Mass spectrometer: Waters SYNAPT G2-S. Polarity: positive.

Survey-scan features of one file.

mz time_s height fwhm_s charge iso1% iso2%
129.015 34 1.5e4 12 - - -
144.992 34 6.9e3 12 - - -
170.092 37 1.0e5 16 - - -
109.076 37 9.7e3 16 - - -
110.071 37 9.6e3 24 - - -
114.066 42 4.5e5 20 - - -
118.086 42 7.7e4 17 - - -
141.066 42 4.4e4 20 - - -
138.055 42 3.7e4 20 - - -
140.069 42 6.1e3 25 - - -
144.102 46 2.5e6 12 1 6 -
212.103 46 2.5e4 17 - - -
124.087 46 8.4e3 17 - - -
166.084 46 7.6e3 21 - - -
171.076 46 6.1e3 12 - - -
153.066 51 3.9e4 22 - - -
150.078 51 1.8e4 13 - - -
188.103 51 1.6e4 13 - - -
142.086 51 1.4e4 24 - - -
156.077 51 7.2e3 32 - - -
100.076 51 6.8e3 17 - - -
112.051 51 6.0e3 17 - - -
116.071 51 5.8e3 17 - - -
203.139 51 5.2e3 13 - - -
236.998 54 1.8e4 20 1 8 -
137.046 54 1.1e4 20 - - -
267.059 54 9.9e3 12 - - -
152.032 54 7.1e3 12 - - -
389.130 54 5.0e3 15 - - -
215.016 59 1.8e5 20 1 6 1
367.149 59 3.2e4 20 1 21 -
393.982 59 1.9e4 15 - - -
423.007 59 1.9e4 15 1 15 -
201.956 59 9.2e3 20 - - -
153.041 59 6.6e3 15 - - -
615.033 59 6.0e3 15 - - -
437.972 59 4.8e3 15 - - -
202.118 63 2.8e4 16 1 10 -
127.039 63 1.3e4 24 - - -
325.053 63 1.3e4 24 1 15 -
217.118 63 8.7e3 16 - - -
130.050 63 7.7e3 28 1 11 -
139.003 63 6.5e3 20 - - -
112.076 63 5.0e3 20 - - -
160.108 66 5.0e4 12 - - -
239.100 66 2.2e4 20 1 27 -
247.129 66 1.7e4 25 1 13 -
146.081 66 1.4e4 15 - - -
119.049 66 1.1e4 12 - - -
123.044 66 1.1e4 15 - - -
165.055 66 1.1e4 12 - - -
182.081 66 1.0e4 20 1 10 6
215.139 66 7.7e3 20 1 13 -
235.119 66 7.2e3 24 - - -
147.044 66 7.1e3 24 - - -
303.070 66 6.5e3 28 - - -
383.094 66 5.2e3 24 - - -
157.097 66 5.0e3 20 - - -
101.060 66 4.9e3 12 - - -
248.149 66 4.9e3 20 - - -
136.076 71 2.0e4 16 - - -
262.038 71 1.7e4 13 - - -
216.032 71 1.6e4 13 - - -
231.084 71 1.3e4 16 - - -
344.059 71 1.3e4 12 - - -
204.134 71 1.1e4 16 - - -
284.020 71 1.0e4 13 - - -
306.002 71 5.3e3 13 - - -
204.064 71 4.9e3 13 - - -
241.155 74 5.7e4 32 1 13 -
170.093 79 8.0e4 16 1 9 -
174.124 79 6.5e4 20 1 8 1
136.062 79 1.6e4 16 - - -
268.103 79 1.4e4 16 1 20 12
100.076 79 1.2e4 16 - - -
142.098 79 1.0e4 16 - - -
136.039 83 2.0e4 16 - - -
330.059 83 1.5e4 16 - - -
154.050 83 7.2e3 16 - - -
153.066 87 1.1e5 15 1 7 -
144.066 87 1.0e4 15 - - -
120.081 91 6.1e4 16 1 9 -
343.063 91 6.0e4 16 1 12 2
276.144 91 4.9e4 16 1 14 -
182.067 91 2.3e4 16 - - -
239.100 91 1.5e4 16 - - -
166.050 91 8.6e3 16 - - -
168.063 91 8.1e3 12 - - -
103.054 91 7.9e3 16 - - -
167.032 91 7.1e3 16 - - -
365.044 91 6.4e3 16 1 14 -
184.060 91 5.6e3 20 - - -
359.036 91 5.0e3 16 - - -
203.082 94 2.2e4 15 1 13 -
218.139 94 2.2e4 12 - - -
257.113 94 1.8e4 12 1 11 -
221.092 94 1.2e4 28 - - -
175.087 94 1.1e4 15 - - -
407.115 94 1.1e4 20 - - -
145.049 94 8.2e3 15 - - -
